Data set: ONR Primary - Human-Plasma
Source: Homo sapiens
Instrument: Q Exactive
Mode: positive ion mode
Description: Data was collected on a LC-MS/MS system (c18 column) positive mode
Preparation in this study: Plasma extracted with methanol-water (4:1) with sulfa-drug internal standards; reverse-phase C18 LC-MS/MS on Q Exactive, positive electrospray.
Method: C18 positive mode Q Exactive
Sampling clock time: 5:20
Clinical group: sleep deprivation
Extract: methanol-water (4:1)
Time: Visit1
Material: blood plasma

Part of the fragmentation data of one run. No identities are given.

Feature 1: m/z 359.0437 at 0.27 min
# peak_mz|norm. int.
359.0436|100
269.0481|58
199.9904|19
287.0584|18
204.0242|14
301.0377|13
96.9218|12
62.9821|10
132.0031|10
255.0326|8
257.0481|8
315.0529|6
146.0188|5
134.0187|4
226.0059|4
138.0525|4
112.8956|4
160.0346|3
271.0636|3
189.0610|3
270.0518|2
175.0449|2

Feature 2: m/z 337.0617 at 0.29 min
# peak_mz|norm. int.
337.0614|100
204.0243|29
279.0559|19
132.0031|18
203.0765|15
175.0453|9
80.9479|9
247.0667|8
217.0561|7
138.0524|7
140.0681|7
221.0874|6
233.0507|6
146.0188|6
178.0086|6
261.0457|4
164.0292|4
160.0345|3
62.9821|3
265.0637|2
189.0608|2
221.0523|2

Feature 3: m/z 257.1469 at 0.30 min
# peak_mz|norm. int.
140.0681|100
80.9479|12
104.1069|11
199.9903|7
257.1469|6
82.9450|5
74.0966|5
141.0714|3

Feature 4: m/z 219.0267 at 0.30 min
# peak_mz|norm. int.
82.9450|100
159.0505|42
177.0609|29
90.9766|24
98.9753|12
85.0285|12
116.9857|10
62.9820|8
80.9479|7
134.9961|7
172.9521|6

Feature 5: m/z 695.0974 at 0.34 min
# peak_mz|norm. int.
359.0431|100
337.0614|83
269.0484|32
403.0081|30
204.0234|21
287.0583|8
315.0781|8
381.0245|7
138.0525|6
203.0762|6
223.9488|6
221.0883|6
106.1057|6
199.9901|6
261.9003|5
280.8390|5

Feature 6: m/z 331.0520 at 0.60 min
# peak_mz|norm. int.
287.0545|100
331.0494|88
243.0651|77
225.0546|65
56.9652|45
269.0440|43
305.0651|34
199.0752|27
261.0755|15
164.0229|12
217.0865|12
201.0542|9
125.1072|8
231.0647|8
72.9598|8
142.0177|8
172.0278|7
251.0338|7
197.0591|6
182.0335|6
181.0648|6
144.0330|6

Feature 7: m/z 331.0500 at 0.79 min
# peak_mz|norm. int.
287.0546|100
331.0492|67
243.0652|66
225.0547|63
269.0435|44
56.9653|41
305.0655|31
199.0749|20
164.0228|15
261.0753|14
217.0853|10
200.0237|10
231.0654|9
183.0446|5
144.0327|5
288.0593|5
125.1069|4
99.0923|4
142.0177|4
146.0124|4
197.0604|4
156.0332|4

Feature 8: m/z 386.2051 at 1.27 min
# peak_mz|norm. int.
140.0681|100
210.0523|39
269.1259|38
182.0575|26
74.0968|4
302.2373|4
181.7804|3

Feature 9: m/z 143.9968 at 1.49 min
# peak_mz|norm. int.
84.9597|100
120.0235|47
122.0191|45
102.9702|23
97.0076|18
120.9807|11
102.0130|4
78.9971|3

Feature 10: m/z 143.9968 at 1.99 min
# peak_mz|norm. int.
84.9597|100
120.0235|59
122.0191|52
102.9702|22
97.0075|18
120.9807|8
102.0129|4

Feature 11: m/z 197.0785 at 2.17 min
# peak_mz|norm. int.
113.9636|100
131.9740|53
72.9373|22
127.0365|21
174.9848|7
90.9475|6
114.9672|6
127.0985|5
56.9077|4

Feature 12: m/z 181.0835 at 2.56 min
# peak_mz|norm. int.
56.9652|100
116.9719|76
140.0684|43
134.0125|36
97.9912|31
116.0017|25
140.9509|13
135.0071|12
181.0846|9
134.9964|7
157.9915|6
116.9971|6
81.0513|6
96.0093|5
67.0544|5
60.0220|4

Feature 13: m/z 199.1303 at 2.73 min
# peak_mz|norm. int.
199.1301|100
74.0966|52
91.0541|15
100.0755|7
117.9592|6

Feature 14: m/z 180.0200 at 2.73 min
# peak_mz|norm. int.
56.9652|100
97.9913|36
116.0018|35
134.0123|27
116.9717|11
180.0210|6
152.0244|6
117.0572|3

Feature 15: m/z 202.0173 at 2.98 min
# peak_mz|norm. int.
197.0122|100
56.9654|11
119.0162|5
68.0691|5

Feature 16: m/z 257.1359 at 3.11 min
# peak_mz|norm. int.
257.1355|100
140.0678|17
249.7675|2
91.1127|2

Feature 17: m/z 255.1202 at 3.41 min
# peak_mz|norm. int.
255.1198|100
250.9391|11
232.9272|8
84.9598|4
214.9170|4
230.9103|4
204.9333|4
154.0908|3
131.0346|3
99.9000|3
100.8579|3
216.9035|3

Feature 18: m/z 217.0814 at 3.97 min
# peak_mz|norm. int.
217.0816|100
157.0257|47
176.1472|6

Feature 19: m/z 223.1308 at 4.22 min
# peak_mz|norm. int.
223.1302|100
97.0647|11
95.0856|11
205.1580|10
147.1174|8
97.8983|7
119.0857|7
138.9848|7
67.0548|7
78.9680|7
112.0025|6
57.0697|6
54.0844|6

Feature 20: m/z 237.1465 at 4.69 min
# peak_mz|norm. int.
178.1227|100
237.1470|85
195.1383|7
95.0856|6
135.0803|5
109.0650|4
108.9563|3

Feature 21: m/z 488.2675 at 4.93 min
# peak_mz|norm. int.
465.2527|100
80.9479|59
447.2419|52
429.2308|17
411.2206|7
466.2564|7
453.2597|7
483.2620|5
102.8853|4

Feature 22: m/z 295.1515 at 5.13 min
# peak_mz|norm. int.
295.1513|100
79.0544|7
129.0643|6
181.8028|6
70.0952|5

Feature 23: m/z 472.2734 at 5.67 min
# peak_mz|norm. int.
449.2576|100
80.9480|73
431.2479|44
413.2344|16
450.2602|16
60.8983|4
107.0766|4
88.9011|3
57.9794|3

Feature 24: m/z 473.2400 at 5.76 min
# peak_mz|norm. int.
80.9480|100
449.2561|16
432.2509|14
437.2645|13
450.2594|8
431.2495|7
367.7672|4
369.7420|4

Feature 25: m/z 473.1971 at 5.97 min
# peak_mz|norm. int.
473.1987|100
172.9521|43
455.1869|38
337.2050|29
228.9785|22
319.1932|11
210.9684|10
154.9422|8
216.7919|7
288.8835|6

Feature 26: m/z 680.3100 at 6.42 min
# peak_mz|norm. int.
104.1070|100
485.2621|33
544.3345|24
146.9816|10
255.7702|6

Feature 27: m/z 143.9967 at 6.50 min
# peak_mz|norm. int.
121.9661|100
79.0180|84
88.0231|69
84.9598|39
122.0190|29
62.9294|25
56.9652|14
120.9649|13
60.9581|12
70.0128|6
103.9553|5
103.0543|4
120.9806|3

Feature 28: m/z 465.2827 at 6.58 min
# peak_mz|norm. int.
465.2823|100
292.2983|14
293.3026|13
310.3100|12
311.3147|8
124.0121|7
310.0064|7
81.0624|6
184.1462|6

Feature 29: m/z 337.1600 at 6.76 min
# peak_mz|norm. int.
291.1248|100
273.1148|42
271.0985|20
309.1330|12
109.1012|7
296.1323|6
314.1396|6
292.1253|5
269.0840|4
81.0699|4
95.0852|4
285.7635|4
249.0793|4
72.9374|3

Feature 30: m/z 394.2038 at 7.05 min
# peak_mz|norm. int.
371.1882|100
353.1766|64
351.1640|10
312.2896|7
156.8292|5
358.2506|5
68.0156|4
61.0929|4
102.9786|4
50.9081|4

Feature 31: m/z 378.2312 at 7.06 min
# peak_mz|norm. int.
355.2169|100
373.2265|33
337.2053|22
95.0858|5
342.1601|5
97.1059|5
151.0176|5

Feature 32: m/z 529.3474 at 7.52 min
# peak_mz|norm. int.
361.2321|100
529.3465|21
231.0961|15
362.2357|10
287.1604|4
249.1075|4
62.9821|4

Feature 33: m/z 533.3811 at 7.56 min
# peak_mz|norm. int.
533.3850|100
319.2236|13
494.9336|10
362.0781|9
297.9834|8
297.2071|8
50.9453|7

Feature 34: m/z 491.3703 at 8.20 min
# peak_mz|norm. int.
491.3706|100
269.1480|31
211.0704|26
268.1405|25
77.9689|20
267.1316|6
149.9896|6
116.9929|4
229.0448|4
264.2674|2
61.9742|2
70.0806|2
246.8621|2
216.0013|1
104.9149|1

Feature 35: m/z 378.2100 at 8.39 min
# peak_mz|norm. int.
355.1927|100
337.1824|98
335.1661|62
333.1504|12
81.0701|11
356.1980|6
336.1688|6
67.0545|5
57.0703|5
90.9475|4
353.1783|4
71.0857|4
338.1847|4
331.1341|4
95.0857|4
72.9374|4
378.2083|3

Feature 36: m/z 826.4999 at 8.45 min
# peak_mz|norm. int.
329.2425|100
88.9974|37
432.1931|20
330.2446|6
450.2004|6
755.6006|5
62.9822|4
430.1740|4
162.9069|4
631.8509|3
195.0275|3

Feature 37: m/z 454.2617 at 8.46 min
# peak_mz|norm. int.
357.2094|100
375.2208|39
146.9736|34
339.1981|23
337.1833|20
164.9846|11
413.2341|10
335.1667|10
358.2133|8
355.1902|5
66.9261|4
268.3024|4
72.0715|4
90.9635|4
61.0098|3

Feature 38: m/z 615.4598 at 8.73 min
# peak_mz|norm. int.
615.4597|100
337.2341|58
335.2195|13
338.2376|4
108.0143|3
285.2970|3
522.9551|3
248.0917|3
95.0855|2
304.7156|2

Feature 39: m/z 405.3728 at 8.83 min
# peak_mz|norm. int.
95.0855|100
81.0700|93
67.0546|75
109.1012|48
123.1165|25
83.0857|25
69.0701|23
97.1012|19
55.0547|15
137.1326|15
107.0854|14
293.2466|14
57.0703|14
121.1012|13
321.2790|12
151.1482|12
173.1325|12
135.1169|10
93.0697|5
149.1330|5
119.0855|5
79.0543|4

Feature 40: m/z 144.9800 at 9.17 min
# peak_mz|norm. int.
121.9661|100
62.9294|21
103.9556|11
144.9817|4

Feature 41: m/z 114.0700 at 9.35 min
# peak_mz|norm. int.
114.0662|100
96.0807|10
69.0703|10
72.9373|9
79.0544|8
69.0450|8
109.9074|6
90.9478|5

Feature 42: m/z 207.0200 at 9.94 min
# peak_mz|norm. int.
115.9640|100
133.9746|37
184.0014|11
165.9909|9
156.9903|3
116.9723|3

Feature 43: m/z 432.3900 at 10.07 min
# peak_mz|norm. int.
165.0910|100
166.0946|61
164.0833|42
432.3872|31
167.0966|14
206.1256|9
205.1217|8

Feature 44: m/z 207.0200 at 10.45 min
# peak_mz|norm. int.
115.9640|100
133.9744|37
184.0015|12
156.9904|3
116.9718|3

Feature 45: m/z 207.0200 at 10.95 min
# peak_mz|norm. int.
115.9639|100
133.9747|37
184.0016|14
156.9908|7
116.9714|4
165.9906|3

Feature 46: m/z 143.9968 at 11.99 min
# peak_mz|norm. int.
79.0181|100
84.9598|92
121.9661|71
88.0232|68
122.0192|37
102.9703|22
120.9649|21
56.9653|16
60.9581|12
62.9294|12
70.0129|12
120.0236|10
120.9804|7
97.0074|6
103.9556|5
116.9716|5
61.9282|4
134.0124|3
98.0965|3

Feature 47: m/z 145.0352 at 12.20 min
# peak_mz|norm. int.
122.0192|100
121.9661|49
84.9597|12
62.9294|11
97.0076|10
103.9554|5
102.9702|3
